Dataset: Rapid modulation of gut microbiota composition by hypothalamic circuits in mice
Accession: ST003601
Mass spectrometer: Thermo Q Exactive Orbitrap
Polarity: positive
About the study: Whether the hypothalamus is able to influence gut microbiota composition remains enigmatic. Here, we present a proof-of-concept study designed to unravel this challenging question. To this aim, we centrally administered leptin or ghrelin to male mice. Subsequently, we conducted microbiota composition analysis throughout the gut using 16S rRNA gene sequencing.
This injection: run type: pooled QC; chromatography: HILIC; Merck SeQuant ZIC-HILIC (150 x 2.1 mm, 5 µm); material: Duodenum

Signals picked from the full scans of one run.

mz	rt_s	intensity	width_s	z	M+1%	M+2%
462.2668	415	6.9e5	20	1	39	-
384.2740	415	2.6e5	13	-	-	-
133.3297	415	2.2e5	23	-	-	-
388.3056	415	1.9e5	13	-	-	-
160.1331	415	1.1e5	10	-	-	-
593.3342	415	8.1e4	13	-	-	-
133.5804	415	7.7e4	20	-	-	-
533.0003	415	7.1e4	30	-	-	-
185.0921	415	2.8e4	23	-	-	-
533.3592	418	3.4e5	23	1	44	-
392.2541	418	1.2e5	10	-	-	-
550.3511	418	1.2e5	16	-	-	-
514.2826	418	8.8e4	45	-	-	-
533.6609	418	8.7e4	20	-	-	-
337.2521	418	3.6e4	16	-	-	-
82.0654	418	3.2e4	16	-	-	-
279.1701	421	1.5e6	13	1	14	-
531.3099	421	5.4e5	13	-	-	-
360.2742	421	2.1e5	19	-	-	-
358.2584	421	1.0e5	13	-	-	-
83.0735	421	6.5e4	36	-	-	-
216.1595	421	4.8e4	33	-	-	-
174.1237	424	1.2e6	13	-	-	-
358.2220	424	1.0e6	13	-	-	-
346.2221	424	9.8e5	10	-	-	-
455.3225	424	5.8e5	16	1	28	-
443.3229	424	4.0e5	13	-	-	-
547.3044	424	3.5e5	10	-	-	-
100.1120	424	3.4e5	10	-	-	-
167.1178	424	2.3e5	13	-	-	-
84.0662	424	1.9e5	19	-	-	-
206.0845	424	1.4e5	10	-	-	-
310.1468	424	1.4e5	13	-	-	-
244.1538	424	1.3e5	13	-	-	-
167.1542	424	1.0e5	13	-	-	-
496.2725	424	8.7e4	19	-	-	-
127.0502	424	7.8e4	75	-	-	-
200.1646	424	7.5e4	29	-	-	-
172.1331	424	7.3e4	62	-	-	-
302.2066	424	5.2e4	36	-	-	-
99.0553	424	3.9e4	88	-	-	-
379.2951	428	1.4e6	13	-	-	-
146.0924	428	8.4e5	10	-	-	-
83.0810	428	5.1e5	36	1	7	-
170.0811	428	3.8e5	19	-	-	-
233.1517	428	3.7e5	16	-	-	-
99.0804	428	2.8e5	13	-	-	-
85.0278	428	2.7e5	10	-	-	-
156.1383	428	2.5e5	62	-	-	-
102.1278	428	1.3e5	26	-	-	-
81.0422	428	1.1e5	26	-	-	-
87.0915	428	1.0e5	13	-	-	-
83.0511	428	1.0e5	23	-	-	-
179.0638	428	8.4e4	65	-	-	-
156.0654	428	7.7e4	19	-	-	-
377.3239	428	6.4e4	202	-	-	-
521.5121	428	5.5e4	91	-	-	-
87.0552	428	5.5e4	72	-	-	-
185.1649	428	5.3e4	29	-	-	-
179.1179	428	5.0e4	33	-	-	-
83.0579	431	1.2e6	62	1	5	-
376.2250	431	1.1e6	13	1	18	-
144.1019	431	7.6e5	16	1	10	-
549.3203	431	7.4e5	13	-	-	-
210.1488	431	7.1e5	13	-	-	-
332.2436	431	6.3e5	16	-	-	-
558.2338	431	3.9e5	10	-	-	-
202.1438	431	3.8e5	16	-	-	-
165.1022	431	3.3e5	16	-	-	-
86.0599	431	2.8e5	68	-	-	-
402.2845	431	2.8e5	13	-	-	-
186.1488	431	2.8e5	13	-	-	-
173.0921	431	1.7e5	23	-	-	-
354.3364	431	1.1e5	163	-	-	-
489.3068	431	9.9e4	33	-	-	-
246.1830	431	7.3e4	13	-	-	-
159.1240	431	5.6e4	16	-	-	-
131.0815	431	5.3e4	36	-	-	-
203.1390	434	1.5e6	19	-	-	-
82.0481	434	7.3e5	42	-	-	-
70.0652	434	6.0e5	16	-	-	-
72.0809	434	5.0e5	32	-	-	-
88.0393	434	4.9e5	65	-	-	-
429.3068	434	4.0e5	16	1	24	-
88.1120	434	3.7e5	65	-	-	-
270.1333	434	2.6e5	39	-	-	-
195.1227	434	2.1e5	65	-	-	-
192.1594	434	1.7e5	13	-	-	-
168.1382	434	9.1e4	16	-	-	-
227.1753	434	7.6e4	19	-	-	-
199.1805	434	6.7e4	45	-	-	-
208.1192	434	5.6e4	39	-	-	-
167.0564	434	4.9e4	121	-	-	-
105.9534	434	4.9e4	13	-	-	-
355.2837	434	4.7e4	62	-	-	-
441.3068	437	1.1e6	16	1	21	-
350.1012	437	1.0e6	13	-	-	-
514.1602	437	8.6e5	13	1	24	-
812.5436	437	7.4e5	13	1	52	19
836.5434	437	6.3e5	10	1	54	-
247.1650	437	6.1e5	10	-	-	-
158.0964	437	5.5e5	13	-	-	-
130.0499	437	5.5e5	95	-	-	-
230.1386	437	4.7e5	13	-	-	-
170.0963	437	3.7e5	13	-	-	-
129.0658	437	2.4e5	131	-	-	-
288.1917	437	2.1e5	13	-	-	-
129.1022	437	1.7e5	58	-	-	-
61.0287	437	1.6e5	101	-	-	-
473.2793	437	1.3e5	13	-	-	-
228.1957	437	8.4e4	65	-	-	-
369.3512	437	8.3e4	128	-	-	-
174.1125	437	7.3e4	39	-	-	-
62.0432	437	7.3e4	52	-	-	-
346.2330	437	6.9e4	19	-	-	-
414.2345	437	5.5e4	19	-	-	-
182.0812	437	5.3e4	42	-	-	-
141.0658	437	5.2e4	65	-	-	-
86.0235	437	5.2e4	16	-	-	-
156.0721	437	4.6e4	26	-	-	-
144.9795	437	4.3e4	26	-	-	-
60.0447	440	1.1e6	52	-	-	-
118.1226	440	8.8e5	23	-	-	-
475.2915	440	4.7e5	13	-	-	-
67.0418	440	4.2e5	36	-	-	-
264.1262	440	2.7e5	13	-	-	-
269.1075	440	1.6e5	23	-	-	-
213.1597	440	1.1e5	23	-	-	-
170.0925	440	9.7e4	19	-	-	-
400.2184	440	9.1e4	13	-	-	-
324.2895	440	7.7e4	81	-	-	-
171.0764	440	7.0e4	68	-	-	-
97.0760	440	5.2e4	19	-	-	-
182.1541	440	5.2e4	19	-	-	-
105.0740	440	5.1e4	26	-	-	-
242.1498	440	4.0e4	36	-	-	-
152.0584	440	3.9e4	56	-	-	-
138.0429	444	1.4e6	13	-	-	-
378.2384	444	9.6e5	13	-	-	-
220.1079	444	6.1e5	13	-	-	-
174.1489	444	3.1e5	16	-	-	-
60.0811	444	2.9e5	32	-	-	-
132.0767	444	1.6e5	26	-	-	-
83.0682	444	1.3e5	62	-	-	-
344.2276	444	1.2e5	68	-	-	-
306.2789	444	9.5e4	68	-	-	-
82.0527	444	9.1e4	88	-	-	-
760.5113	444	8.4e4	13	-	-	-
135.0916	444	7.5e4	49	-	-	-
115.0632	444	7.2e4	78	-	-	-
81.0643	444	6.6e4	169	-	-	-
256.2633	444	6.1e4	42	-	-	-
100.0392	444	5.6e4	75	-	-	-
72.0445	444	5.5e4	62	-	-	-
126.0913	444	4.5e4	49	-	-	-
235.1110	447	5.8e5	16	-	-	-
112.0505	447	5.7e5	13	-	-	-
302.1960	447	4.0e5	16	-	-	-
505.1926	447	3.7e5	13	-	-	-
210.1123	447	2.6e5	13	-	-	-
410.2095	447	1.9e5	19	-	-	-
99.0917	447	1.7e5	19	-	-	-
187.1078	447	1.7e5	19	-	-	-
540.3753	447	8.9e4	26	-	-	-
123.0997	447	8.1e4	45	-	-	-
122.0601	447	7.6e4	65	-	-	-
406.2948	447	5.0e4	72	-	-	-
89.0419	450	1.4e6	10	-	-	-
222.0971	450	1.0e6	13	-	-	-
204.0867	450	8.0e5	13	-	-	-
152.0706	450	3.9e5	16	-	-	-
148.0968	450	2.6e5	29	-	-	-
151.0866	450	2.1e5	16	-	-	-
144.0655	450	1.8e5	121	-	-	-
126.0550	450	1.4e5	65	-	-	-
528.3759	450	1.2e5	19	-	-	-
115.0502	450	7.2e4	65	-	-	-
529.2613	450	6.9e4	13	-	-	-
169.1335	450	5.9e4	16	-	-	-
92.0368	450	5.8e4	95	-	-	-
181.0971	450	4.9e4	26	-	-	-
136.1121	450	4.2e4	19	-	-	-
102.0662	453	8.7e5	52	-	-	-
279.0795	453	8.3e5	19	-	-	-
416.3005	453	4.7e5	23	-	-	-
220.1429	453	2.8e5	19	-	-	-
171.1491	453	2.6e5	65	-	-	-
514.3023	453	2.6e5	16	-	-	-
215.1388	453	2.3e5	32	-	-	-
136.0757	453	1.4e5	19	-	-	-
152.1070	453	1.4e5	26	-	-	-
257.1856	453	1.0e5	13	-	-	-
218.2236	453	7.9e4	16	-	-	-
372.3106	453	7.6e4	36	-	-	-
162.0760	453	5.3e4	42	-	-	-
526.2926	457	1.1e6	10	-	-	-
86.0964	457	1.1e6	16	-	-	-
73.0761	457	5.1e5	16	-	-	-
374.2534	457	4.9e5	13	-	-	-
218.1301	457	2.1e5	16	-	-	-
439.2905	457	2.0e5	26	-	-	-
532.2936	457	1.9e5	13	-	-	-
342.1908	457	1.8e5	16	-	-	-
586.3600	457	1.6e5	19	-	-	-
113.0345	457	1.3e5	85	-	-	-
159.0652	457	1.2e5	16	-	-	-
168.0654	457	9.1e4	32	-	-	-
304.2115	460	1.2e6	16	-	-	-
88.0757	460	1.1e6	65	-	-	-
110.0200	460	7.7e5	49	-	-	-
362.2093	460	6.6e5	16	1	19	-
221.0954	460	5.6e5	10	-	-	-
304.1023	460	4.0e5	16	-	-	-
142.0264	460	3.7e5	13	-	-	-
225.0981	460	1.9e5	75	-	-	-
330.1908	460	1.9e5	13	-	-	-
124.0757	460	1.8e5	16	-	-	-
145.1335	460	1.5e5	65	-	-	-
81.0472	460	1.4e5	59	-	-	-
388.2536	460	1.3e5	65	-	-	-
110.0600	460	1.3e5	19	-	-	-
184.9856	460	1.2e5	10	-	-	-
106.0526	460	1.1e5	68	-	-	-
96.0443	460	9.3e4	45	-	-	-
318.2274	460	9.2e4	13	-	-	-
109.0223	460	7.3e4	36	-	-	-
132.0656	460	5.8e4	85	-	-	-
332.2174	460	5.3e4	39	-	-	-
144.1019	463	1.4e6	13	-	-	-
84.0574	463	1.3e6	62	-	-	-
116.0706	463	1.1e6	65	1	5	-
415.2911	463	1.1e6	16	-	-	-
60.0447	463	8.3e5	19	-	-	-
376.2225	463	6.5e5	16	1	23	-
768.5535	463	4.6e5	13	1	48	-
83.0398	463	4.6e5	32	-	-	-
60.0810	463	3.9e5	23	-	-	-
514.3598	463	1.8e5	23	1	28	-
127.0866	463	1.6e5	65	-	-	-
125.0710	463	1.5e5	65	-	-	-
232.1674	463	1.4e5	13	-	-	-
459.3169	463	1.4e5	13	-	-	-
219.1362	463	1.4e5	19	-	-	-
143.0816	463	1.2e5	68	-	-	-
103.9552	463	1.2e5	32	-	-	-
226.1184	463	1.2e5	39	-	-	-
139.0865	463	1.1e5	72	-	-	-
151.0964	463	1.1e5	45	-	-	-
486.3281	463	9.8e4	29	-	-	-
120.1019	463	9.2e4	68	-	-	-
158.1176	463	9.0e4	19	-	-	-
256.1752	463	8.2e4	65	-	-	-
267.1715	463	7.9e4	19	-	-	-
117.0658	463	7.6e4	62	-	-	-
152.0819	463	7.4e4	72	-	-	-
96.0574	463	7.3e4	72	-	-	-
153.0658	463	7.3e4	65	-	-	-
89.0708	463	6.8e4	58	-	-	-
94.0651	463	6.8e4	26	-	-	-
294.2272	463	6.6e4	58	-	-	-
137.0709	463	6.3e4	71	-	-	-
105.9534	463	6.2e4	19	-	-	-
143.1179	463	5.9e4	71	-	-	-
81.0254	463	5.6e4	95	-	-	-
225.1234	463	4.7e4	29	-	-	-
413.2754	466	6.3e5	13	-	-	-
508.3396	466	4.5e5	13	-	-	-
130.1087	466	4.1e5	68	-	-	-
348.1947	466	3.1e5	13	-	-	-
84.0662	466	1.8e5	23	-	-	-
141.1022	466	1.8e5	68	-	-	-
111.0553	466	1.5e5	62	-	-	-
288.1802	466	1.4e5	19	-	-	-
447.2620	466	1.4e5	26	-	-	-
69.0449	466	9.9e4	42	-	-	-
212.1492	466	9.8e4	62	-	-	-
126.0662	466	8.0e4	75	-	-	-
168.1230	466	7.4e4	58	-	-	-
188.1279	470	8.0e5	16	-	-	-
233.1495	470	7.8e5	10	-	-	-
160.0781	470	6.4e5	10	-	-	-
297.1264	470	4.0e5	10	-	-	-
204.1230	470	2.7e5	23	-	-	-
222.0974	470	2.6e5	13	-	-	-
159.1131	470	1.6e5	26	-	-	-
201.1233	470	1.1e5	68	-	-	-
124.0870	470	1.1e5	29	-	-	-
459.2631	470	9.1e4	29	-	-	-
153.1021	470	8.6e4	68	-	-	-
131.0926	470	8.3e4	32	-	-	-
89.5065	470	5.8e4	45	-	-	-
196.0968	473	1.3e6	10	-	-	-
435.2598	473	1.3e6	10	-	-	-
83.0630	473	1.2e6	46	-	-	-
146.1175	473	6.4e5	16	-	-	-
79.0291	473	5.9e5	104	-	-	-
101.0597	473	4.3e5	13	-	-	-
394.1794	473	3.2e5	10	-	-	-
352.1651	473	3.2e5	13	-	-	-
386.2166	473	1.7e5	19	-	-	-
83.0661	473	1.6e5	65	-	-	-
138.0551	473	1.0e5	26	-	-	-
134.0811	473	9.0e4	62	-	-	-
147.0765	473	9.0e4	58	-	-	-
123.0854	473	9.0e4	58	-	-	-
170.1175	473	8.8e4	62	-	-	-
116.0818	473	7.8e4	19	-	-	-
107.0604	473	7.4e4	68	-	-	-
111.0917	473	7.3e4	29	-	-	-
90.0938	473	7.3e4	19	-	-	-
180.1018	473	7.3e4	75	-	-	-
93.0448	473	7.2e4	91	-	-	-
131.5335	473	7.0e4	58	-	-	-
178.1226	473	6.5e4	42	-	-	-
111.0202	473	6.0e4	62	-	-	-
68.0496	473	5.8e4	39	-	-	-
134.0270	473	4.5e4	16	-	-	-
182.9851	476	1.0e6	36	-	-	-
206.0446	476	9.9e5	13	-	-	-
110.0201	476	8.2e5	16	-	-	-
60.0447	476	7.8e5	20	-	-	-
401.2754	476	7.1e5	13	1	23	-
64.0160	476	4.8e5	32	-	-	-
67.0418	476	4.7e5	39	-	-	-
105.0423	476	4.2e5	39	-	-	-
343.2953	476	4.0e5	13	-	-	-
128.0818	476	3.8e5	13	-	-	-
79.9898	476	2.8e5	39	-	-	-
115.0866	476	2.4e5	58	-	-	-
62.0603	476	2.2e5	62	-	-	-
274.1758	476	2.1e5	16	-	-	-
376.3206	476	2.1e5	88	-	-	-
122.0271	476	1.5e5	46	-	-	-
185.1285	476	1.4e5	23	-	-	-
171.1128	476	1.3e5	23	-	-	-
113.0709	476	1.3e5	65	-	-	-
300.2013	476	1.1e5	68	-	-	-
145.1084	476	1.1e5	26	-	-	-
197.0009	476	9.6e4	39	-	-	-
110.5218	476	9.2e4	36	-	-	-
195.0877	476	7.8e4	78	-	-	-
130.5333	476	7.0e4	46	-	-	-
157.0972	476	6.4e4	78	-	-	-
239.1487	476	6.0e4	71	-	-	-
316.1751	479	1.3e6	10	-	-	-
108.0682	479	6.6e5	437	-	-	-
141.1135	479	6.4e5	39	-	-	-
120.0807	479	3.6e5	16	-	-	-
138.0912	479	3.6e5	16	-	-	-
104.1070	479	2.9e5	65	-	-	-
350.2069	479	2.7e5	23	-	-	-
70.0653	479	2.6e5	20	-	-	-
445.3013	479	2.4e5	13	-	-	-
155.0814	479	1.9e5	13	-	-	-
194.1175	479	1.9e5	58	-	-	-
433.2468	479	1.5e5	26	-	-	-
81.0475	479	1.3e5	33	-	-	-
128.0706	479	1.2e5	72	-	-	-
155.1178	479	1.0e5	46	-	-	-
169.0971	479	9.1e4	65	-	-	-
115.0753	479	7.4e4	36	-	-	-
114.0550	479	7.3e4	75	-	-	-
125.1073	479	6.9e4	45	-	-	-
138.9953	479	6.7e4	36	-	-	-
180.9896	479	5.4e4	46	-	-	-
72.0808	483	1.1e6	13	-	-	-
512.3440	483	4.8e5	13	-	-	-
472.3124	483	8.2e4	20	-	-	-
181.9882	483	5.7e4	13	-	-	-
202.1801	486	8.9e5	10	-	-	-
794.6052	486	4.8e5	17	-	-	-
473.2967	486	1.9e5	10	-	-	-
152.0570	486	1.6e5	26	-	-	-
224.0116	486	1.1e5	33	-	-	-
131.0815	486	5.9e4	17	-	-	-
413.2756	489	4.2e5	10	-	-	-
60.0810	493	1.1e6	10	-	-	-
768.5877	493	1.1e6	10	1	58	-
217.1545	493	9.6e5	10	-	-	-
387.2598	493	7.2e5	13	-	-	-
83.0650	493	2.4e5	46	-	-	-
140.0813	493	1.2e5	13	-	-	-
83.0686	493	7.8e4	17	-	-	-
772.5839	496	1.2e6	13	-	-	-
800.6150	496	6.4e5	13	-	-	-
399.2598	496	5.1e5	16	-	-	-
815.6315	496	1.8e5	13	-	-	-
167.0835	499	8.7e5	10	-	-	-
744.5524	499	4.1e5	10	-	-	-
184.0722	499	1.4e5	17	-	-	-
83.0584	503	1.0e6	16	-	-	-
295.1648	503	8.7e5	32	-	-	-
76.0757	503	7.1e5	13	-	-	-
346.2331	503	5.4e5	19	-	-	-
60.0446	503	5.1e5	88	-	-	-
374.2278	503	4.1e5	10	-	-	-
336.1912	506	9.8e5	19	-	-	-
134.0269	506	8.5e5	10	-	-	-
290.1595	506	4.2e5	19	-	-	-
110.0199	509	7.4e5	42	-	-	-
